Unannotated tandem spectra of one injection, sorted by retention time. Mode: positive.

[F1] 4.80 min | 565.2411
strong (>30%): 509.1828 565.2436
medium (5-30%): 223.0509 279.1128 335.1770 453.1194
weak (<5%): 215.1436 241.0638 271.2056 397.0574

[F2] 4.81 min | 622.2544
strong (>30%): 509.1805 510.1851 566.2467
medium (5-30%): 223.0516 279.1138 280.1171 336.1778 453.1189 454.1231 565.2430

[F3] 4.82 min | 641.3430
strong (>30%): 624.3159
medium (5-30%): 511.1866 512.1898 568.2510 623.3113 641.3405
weak (<5%): 455.1244 456.1275 510.1864 567.2501

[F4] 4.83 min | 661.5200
strong (>30%): 184.0733 661.5218
weak (<5%): 124.9995 643.5091

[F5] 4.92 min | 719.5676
strong (>30%): 184.0728 719.5637
medium (5-30%): 465.3404
weak (<5%): 124.9979 463.3279 701.5532 717.3039

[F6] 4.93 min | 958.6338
strong (>30%): 338.3409 621.3062 958.6356
medium (5-30%): 509.1806 565.2452
weak (<5%): 335.1785

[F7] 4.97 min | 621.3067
strong (>30%): 621.3064
medium (5-30%): 223.0514 453.1194 509.1823 565.2434
weak (<5%): 271.2049 279.1136 335.1758 397.0580 433.1515

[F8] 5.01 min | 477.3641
strong (>30%): 59.0632 477.3698
medium (5-30%): 279.1165 335.1752 361.0966 363.3091 417.1560 460.3061
weak (<5%): 195.0347 460.2792

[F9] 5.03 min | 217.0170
strong (>30%): 217.0171
medium (5-30%): 111.0438 155.0681 173.0799 175.9889 199.1011
weak (<5%): 83.0511 98.9735 101.0611 111.0490

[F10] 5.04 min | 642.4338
strong (>30%): 625.4029 642.4298
medium (5-30%): 105.0699 385.2935 505.3485

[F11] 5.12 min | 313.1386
strong (>30%): 91.0551 149.0212
medium (5-30%): 91.0693 119.0869
weak (<5%): 116.9684 313.1430

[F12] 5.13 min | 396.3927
strong (>30%): 59.0622 149.0226 379.2101
medium (5-30%): 71.0926 101.0592 101.0649 115.0778 249.0769 261.1451 379.2563

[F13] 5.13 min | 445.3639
strong (>30%): 445.3644
medium (5-30%): 139.0732 289.2856 307.2977
weak (<5%): 95.0886 135.1203 149.1324 165.0917 296.9898 427.3648

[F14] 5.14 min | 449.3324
strong (>30%): 59.0614 449.3263
medium (5-30%): 59.0701 255.0052
weak (<5%): 195.0305

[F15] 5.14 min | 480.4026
strong (>30%): 445.3632 480.3987
medium (5-30%): 95.0934 174.1545 281.0513 307.2863 307.3041 409.3405 463.3738 463.3958

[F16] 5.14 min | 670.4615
strong (>30%): 385.2932 519.3669 653.4333 670.4596
medium (5-30%): 119.0853 239.2352 501.3541
weak (<5%): 385.8188

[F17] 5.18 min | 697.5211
strong (>30%): 638.4476 697.5204
medium (5-30%): 514.4561

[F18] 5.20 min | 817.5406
strong (>30%): 632.3294 688.3917 817.5416
medium (5-30%): 163.1111 219.1742 576.2665 713.4899 744.4528 757.5335 800.5181

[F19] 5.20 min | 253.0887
strong (>30%): 59.0642 116.9692 195.0374
medium (5-30%): 134.9792
weak (<5%): 88.9385 114.9536 152.9905

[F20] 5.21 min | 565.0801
strong (>30%): 195.0365 371.0538
medium (5-30%): 310.9947 329.0122 565.0814
weak (<5%): 353.0461 371.3321

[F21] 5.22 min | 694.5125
strong (>30%): 694.5149
medium (5-30%): 448.7882 474.4700 492.4776 579.5273 654.4158 664.9776
weak (<5%): 184.0719 492.5141 624.3863

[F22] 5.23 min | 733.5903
strong (>30%): 675.5394
medium (5-30%): 184.0731 733.5850

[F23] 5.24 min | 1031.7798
strong (>30%): 1031.7852
medium (5-30%): 694.5172 713.4820 837.4814
weak (<5%): 184.0641 492.4852 694.4907 786.0505

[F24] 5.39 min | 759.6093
strong (>30%): 701.5561
medium (5-30%): 184.0732

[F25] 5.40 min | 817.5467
strong (>30%): 219.1736 564.3395 817.5402
medium (5-30%): 217.1581 346.1746 632.3286 688.3922 744.4547 757.4742 782.5074

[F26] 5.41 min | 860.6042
strong (>30%): 518.4913 842.5920 860.5974
medium (5-30%): 262.2510 500.4814 536.5014 800.5214
weak (<5%): 280.2626 488.4753 802.5544

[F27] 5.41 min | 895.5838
strong (>30%): 701.5562
medium (5-30%): 184.0729 895.5829

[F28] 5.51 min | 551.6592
strong (>30%): 551.6641
medium (5-30%): 59.0631 240.1388 469.3221
weak (<5%): 533.4403

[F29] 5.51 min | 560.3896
strong (>30%): 195.0349
medium (5-30%): 116.9702
weak (<5%): 134.9770 152.9833 525.3734 543.3693

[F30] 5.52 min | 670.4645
strong (>30%): 653.4360 670.4627
medium (5-30%): 119.0861 519.3714 533.3818
weak (<5%): 385.2912 413.3230

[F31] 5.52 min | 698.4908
strong (>30%): 698.4963
medium (5-30%): 119.0855 653.4434
weak (<5%): 385.2958 413.3163 515.3491 515.4562 519.3759 533.3372 639.4584

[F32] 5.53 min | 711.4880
strong (>30%): 528.4726 652.4658
medium (5-30%): 59.0628
weak (<5%): 506.4790

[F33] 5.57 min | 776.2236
strong (>30%): 355.0686 371.1001 776.2263
medium (5-30%): 184.0728 281.0511 341.0161 429.0870 445.1173 503.1062 741.1921

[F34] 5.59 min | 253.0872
strong (>30%): 59.0632 116.9685 195.0356
medium (5-30%): 253.0886
weak (<5%): 88.9367 114.9524 134.9783 152.9924

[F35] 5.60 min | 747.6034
strong (>30%): 184.0735 689.5519 747.6057

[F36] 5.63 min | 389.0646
strong (>30%): 195.0357
medium (5-30%): 116.9683 371.0550 389.0626
weak (<5%): 134.9784

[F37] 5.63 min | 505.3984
strong (>30%): 59.0621 505.4023
medium (5-30%): 444.9874 470.3676
weak (<5%): 59.0824 133.0840

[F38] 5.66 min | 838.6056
strong (>30%): 780.5488
medium (5-30%): 184.0739 838.6028
weak (<5%): 578.5302 753.5003

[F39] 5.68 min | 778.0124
strong (>30%): 184.0734 594.4555 718.4519
medium (5-30%): 593.4485 595.4618 719.4341 719.5506 719.5812 732.5440 754.5387

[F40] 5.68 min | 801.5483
strong (>30%): 219.1739 801.5465
medium (5-30%): 784.5217
weak (<5%): 203.1431 728.4579

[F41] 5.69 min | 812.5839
strong (>30%): 754.5330
medium (5-30%): 184.0729 812.5878

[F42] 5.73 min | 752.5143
strong (>30%): 752.5150
medium (5-30%): 569.4487 693.4403
weak (<5%): 146.9829 184.0738 547.4675

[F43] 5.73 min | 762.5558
strong (>30%): 762.5533
medium (5-30%): 184.0743 621.4795 704.5071
weak (<5%): 310.3015 505.3545 621.5242 704.5353 704.5767 760.1388

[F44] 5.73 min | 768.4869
strong (>30%): 768.4897
medium (5-30%): 184.0741 709.4186
weak (<5%): 162.9542 195.0379 547.4918 585.4200 733.4796 733.5148

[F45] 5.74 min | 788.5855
strong (>30%): 730.5334
medium (5-30%): 184.0735 788.5850

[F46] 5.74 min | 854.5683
strong (>30%): 577.5157 854.5624
medium (5-30%): 184.0730
weak (<5%): 837.5395

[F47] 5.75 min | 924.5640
strong (>30%): 730.5344
medium (5-30%): 184.0733 924.5573

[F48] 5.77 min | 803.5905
strong (>30%): 219.1738 220.1771
medium (5-30%): 221.1800 786.5270
weak (<5%): 620.4687 730.4677 744.4583

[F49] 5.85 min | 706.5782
strong (>30%): 706.5813
medium (5-30%): 184.0728 185.0760 186.0776
weak (<5%): 124.9997 187.0807 688.5706 689.4052

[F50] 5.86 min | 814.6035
strong (>30%): 756.5500
medium (5-30%): 184.0731 814.6036

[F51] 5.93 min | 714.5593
strong (>30%): 184.0735 573.4856 666.4821 703.5724
medium (5-30%): 542.4813 714.5699
weak (<5%): 502.5033 520.5077 704.5607 704.5881

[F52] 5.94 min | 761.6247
strong (>30%): 703.5707
medium (5-30%): 184.0732 761.6215

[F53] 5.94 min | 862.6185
strong (>30%): 520.5052 844.6074 862.6172
medium (5-30%): 264.2682 502.4974 538.5155
weak (<5%): 282.2791 682.5599 802.5413 804.5432

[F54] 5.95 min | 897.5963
strong (>30%): 703.5704
medium (5-30%): 184.0732 897.5942

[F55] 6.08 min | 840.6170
strong (>30%): 782.5649
medium (5-30%): 184.0733 840.6132

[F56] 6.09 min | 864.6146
strong (>30%): 806.5648
medium (5-30%): 184.0736 864.6191

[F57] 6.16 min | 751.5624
strong (>30%): 751.5645
medium (5-30%): 568.5062 692.4915
weak (<5%): 184.0771 476.3187 478.3272 549.4828 623.4109 711.4415 749.1410

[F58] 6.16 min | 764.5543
strong (>30%): 623.4985 764.5466
medium (5-30%): 184.0730 706.5334
weak (<5%): 337.2725 339.2877 706.5920

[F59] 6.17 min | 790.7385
strong (>30%): 732.5485
medium (5-30%): 184.0730
weak (<5%): 369.3496

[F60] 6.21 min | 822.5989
strong (>30%): 822.5910
medium (5-30%): 184.0742 764.5532
weak (<5%): 185.0749 524.3112 763.4559 805.5286

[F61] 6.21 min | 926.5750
strong (>30%): 732.5487
medium (5-30%): 184.0732 926.5753

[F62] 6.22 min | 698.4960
strong (>30%): 681.4684 698.4968
medium (5-30%): 119.0853
weak (<5%): 413.3276 547.4009

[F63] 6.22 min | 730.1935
strong (>30%): 184.0728
medium (5-30%): 185.0756
weak (<5%): 124.9998 711.5735 712.5793

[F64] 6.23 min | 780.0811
strong (>30%): 184.0729 733.5476 734.5542
medium (5-30%): 185.0752 732.5227 732.5517 735.5505 754.5184 758.5410 759.5613

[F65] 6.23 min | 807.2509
strong (>30%): 184.0724
medium (5-30%): 125.0001 185.0757 804.9690
weak (<5%): 86.0980

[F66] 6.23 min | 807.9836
strong (>30%): 184.0733 185.0763
medium (5-30%): 125.0001 804.9710
weak (<5%): 86.0981

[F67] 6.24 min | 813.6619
strong (>30%): 184.0732 806.5679 807.5721
medium (5-30%): 185.0775 526.3127 550.3156 623.5078 624.4808 685.4113 807.5182

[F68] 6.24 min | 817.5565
strong (>30%): 184.0728 759.5671 806.5582 808.5741 809.5793
medium (5-30%): 769.4764 785.5800 807.5632 810.5825 811.5826

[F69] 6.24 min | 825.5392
strong (>30%): 825.5425
medium (5-30%): 184.0741 478.3290 767.5575 806.5520 806.5739 807.5567 807.5967 809.5497 809.5765

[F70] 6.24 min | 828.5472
strong (>30%): 828.5458
medium (5-30%): 645.4796 769.4722
weak (<5%): 184.0723 623.4965 770.5605 783.5586 783.5817 806.5598 807.5720

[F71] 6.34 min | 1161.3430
strong (>30%): 758.5637 782.5628
medium (5-30%): 184.0722 759.5637 783.5653 806.5629 1161.3354
weak (<5%): 780.5450 781.5474 804.5479

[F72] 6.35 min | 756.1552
strong (>30%): 184.0732
medium (5-30%): 733.5560
weak (<5%): 86.0991 734.5547 735.5626

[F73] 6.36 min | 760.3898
strong (>30%): 184.0728 185.0759
medium (5-30%): 125.0001 186.0776 758.1263
weak (<5%): 86.0980

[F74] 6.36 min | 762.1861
strong (>30%): 184.0730 185.0760 186.0775
medium (5-30%): 187.0798
weak (<5%): 86.0974 124.9998 760.5703

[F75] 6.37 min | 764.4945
strong (>30%): 623.5004
medium (5-30%): 579.5320

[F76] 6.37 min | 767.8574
strong (>30%): 758.5630 759.5664
medium (5-30%): 184.0730 579.5314 760.5704
weak (<5%): 185.0759

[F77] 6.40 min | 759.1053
strong (>30%): 184.0726
medium (5-30%): 125.0002 185.0754
weak (<5%): 86.0981 496.3363 756.1278 757.1264

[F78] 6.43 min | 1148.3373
strong (>30%): 758.5623 780.5441 1148.3251
medium (5-30%): 184.0728 746.5637 759.5610 781.5505 808.5751
weak (<5%): 721.4753 760.5684

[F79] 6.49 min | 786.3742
strong (>30%): 184.0730 185.0763
medium (5-30%): 186.0777 784.0532
weak (<5%): 124.9999 746.5632

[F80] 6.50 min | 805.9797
strong (>30%): 184.0734 784.5795 785.5847
medium (5-30%): 185.0759 623.4985 747.4865 747.5684 759.5677 786.5886
weak (<5%): 758.5629

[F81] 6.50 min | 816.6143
strong (>30%): 758.5649
medium (5-30%): 184.0730 816.6102
weak (<5%): 808.5787

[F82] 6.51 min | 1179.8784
strong (>30%): 758.5648 784.5803
medium (5-30%): 184.0729 759.5650 782.5633 783.5651 785.5805 808.5784 809.5842
weak (<5%): 760.5710

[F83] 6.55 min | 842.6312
strong (>30%): 784.5802
medium (5-30%): 184.0732 842.6313

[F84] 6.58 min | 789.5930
strong (>30%): 789.5900
medium (5-30%): 184.0727 731.6008
weak (<5%): 185.0763 186.0774 730.4847 758.5590 772.5686 784.5707 785.5921

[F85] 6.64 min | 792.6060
strong (>30%): 184.0732 784.5806
medium (5-30%): 651.5287 734.5624 758.5637 782.5621 783.5659 785.5844
weak (<5%): 759.5668 790.0449

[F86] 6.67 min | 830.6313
strong (>30%): 772.5815
medium (5-30%): 184.0733 647.5001 771.4836 830.6326

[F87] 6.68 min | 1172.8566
strong (>30%): 742.5699 743.5766 784.5776 785.5826
medium (5-30%): 184.0727 734.5687 735.5660 758.5646 766.5728 768.5833

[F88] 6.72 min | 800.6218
strong (>30%): 742.5677
medium (5-30%): 184.0729 772.5794 773.5791
weak (<5%): 185.0757

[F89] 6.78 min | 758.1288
strong (>30%): 184.0730
weak (<5%): 124.9997 185.0758

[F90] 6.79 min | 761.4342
strong (>30%): 184.0724 185.0753
medium (5-30%): 125.0001 184.9613 759.1389
weak (<5%): 86.0980 496.3361 497.3394 578.5155

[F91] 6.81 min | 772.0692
strong (>30%): 184.0723 760.5785 761.5811
medium (5-30%): 185.0763 599.4922 600.4998 723.4855 724.4894 762.5867 772.0728

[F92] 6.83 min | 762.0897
strong (>30%): 184.0726 185.0759
medium (5-30%): 125.0002
weak (<5%): 86.0980 186.0775 759.1367

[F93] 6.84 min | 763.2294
strong (>30%): 184.0732 185.0763
medium (5-30%): 186.0774
weak (<5%): 124.9999 761.1430

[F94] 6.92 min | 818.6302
strong (>30%): 184.0732 760.5798 810.5944

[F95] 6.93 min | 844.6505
strong (>30%): 786.5956
medium (5-30%): 184.0728 844.6384

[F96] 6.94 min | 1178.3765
strong (>30%): 760.5804 786.5948 810.5945
medium (5-30%): 184.0725 761.5806 787.5999 811.5961
weak (<5%): 784.5848 808.5804 1178.3760

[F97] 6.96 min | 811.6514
strong (>30%): 184.0722 185.0753
medium (5-30%): 124.9998 808.9910
weak (<5%): 86.0978 524.3660 525.3706

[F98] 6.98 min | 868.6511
strong (>30%): 810.5936
medium (5-30%): 184.0726 868.6464

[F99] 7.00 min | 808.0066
strong (>30%): 184.0732 786.5960 787.5991 788.6000
weak (<5%): 185.0763 749.5039

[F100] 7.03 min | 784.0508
strong (>30%): 184.0729
medium (5-30%): 185.0765 761.5851 762.5936
weak (<5%): 760.5827 763.5984

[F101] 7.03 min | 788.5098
strong (>30%): 184.0724 185.0755
medium (5-30%): 186.0772 786.0618
weak (<5%): 124.9995

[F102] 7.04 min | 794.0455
strong (>30%): 184.0726 760.5797 784.5782 786.5969
medium (5-30%): 652.5367 653.5460 759.5690 782.5677 787.5857 788.5992

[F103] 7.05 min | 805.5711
strong (>30%): 805.5691
medium (5-30%): 184.0722 502.3251 506.3577 663.4351 786.5930 787.5941
weak (<5%): 603.5325 765.4772 782.5761

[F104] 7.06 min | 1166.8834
strong (>30%): 760.5771 786.5916 787.5981
medium (5-30%): 184.0729 761.5830
weak (<5%): 762.5901 788.5992

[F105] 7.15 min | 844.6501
strong (>30%): 786.5949
medium (5-30%): 184.0730 844.6462

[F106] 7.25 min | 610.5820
strong (>30%): 610.5837
medium (5-30%): 59.0634 575.4930
weak (<5%): 264.2661 312.2596 313.2610 338.2755 339.2836 534.5208 573.4929

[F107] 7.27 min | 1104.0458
strong (>30%): 534.5229 552.5308
medium (5-30%): 264.2682 516.5096 1104.0485
weak (<5%): 504.5140 760.5847 760.6456 770.5853 786.6279

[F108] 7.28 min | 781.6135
strong (>30%): 781.6140
medium (5-30%): 598.5492 722.5418
weak (<5%): 184.0727 640.5676 759.6342

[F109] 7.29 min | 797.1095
strong (>30%): 184.0731
medium (5-30%): 185.0777 759.6312 762.5988 763.5975 781.6107 797.1100
weak (<5%): 764.6027 785.6448 786.5850

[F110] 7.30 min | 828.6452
strong (>30%): 770.6013
medium (5-30%): 184.0731 828.6501

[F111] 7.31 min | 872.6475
strong (>30%): 814.6155 872.6547
medium (5-30%): 184.0734 813.6137

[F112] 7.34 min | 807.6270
strong (>30%): 807.6263
medium (5-30%): 184.0725 624.5644 748.5577
weak (<5%): 185.0759 579.5338 720.5431 749.6100 762.5939

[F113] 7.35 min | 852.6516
strong (>30%): 794.5998
medium (5-30%): 184.0728
weak (<5%): 792.5083

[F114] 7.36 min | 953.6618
strong (>30%): 759.6299
medium (5-30%): 184.0725 953.6620

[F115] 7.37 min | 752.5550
strong (>30%): 361.2731 392.2915 752.5524
medium (5-30%): 484.2796 611.5363
weak (<5%): 203.1791 294.3145 307.2987 466.3275 734.5408

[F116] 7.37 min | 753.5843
strong (>30%): 361.2724 362.2755 392.2910 393.2938 612.5372
medium (5-30%): 307.2995 484.2777 485.2812 611.5400 735.5403

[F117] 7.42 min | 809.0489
strong (>30%): 184.0732 625.5661 749.5590 788.6018
medium (5-30%): 762.5860 784.5807 789.6087
weak (<5%): 185.0730 624.5582 787.5848

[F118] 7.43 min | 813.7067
strong (>30%): 184.0728 185.0758
medium (5-30%): 186.0773 795.6577 811.0479
weak (<5%): 124.9998

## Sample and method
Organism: Homo sapiens
Study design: Serum from breast cancer patients was profiled by untargeted metabolomics and lipidomics before and after 3 months of aromatase inhibitor therapy. Half of the patients stopped treatment within 6 months because of arthralgia; the other half stayed on therapy for at least 24 months without significant arthralgia. The aim is to find the effects of therapy and profile changes linked to symptoms.
Sample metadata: material: serum; method: positive mode; clinical group: stopped therapy within 6 months due to arthralgia; treatment: aromatase inhibitor therapy; time: 3 months
Title: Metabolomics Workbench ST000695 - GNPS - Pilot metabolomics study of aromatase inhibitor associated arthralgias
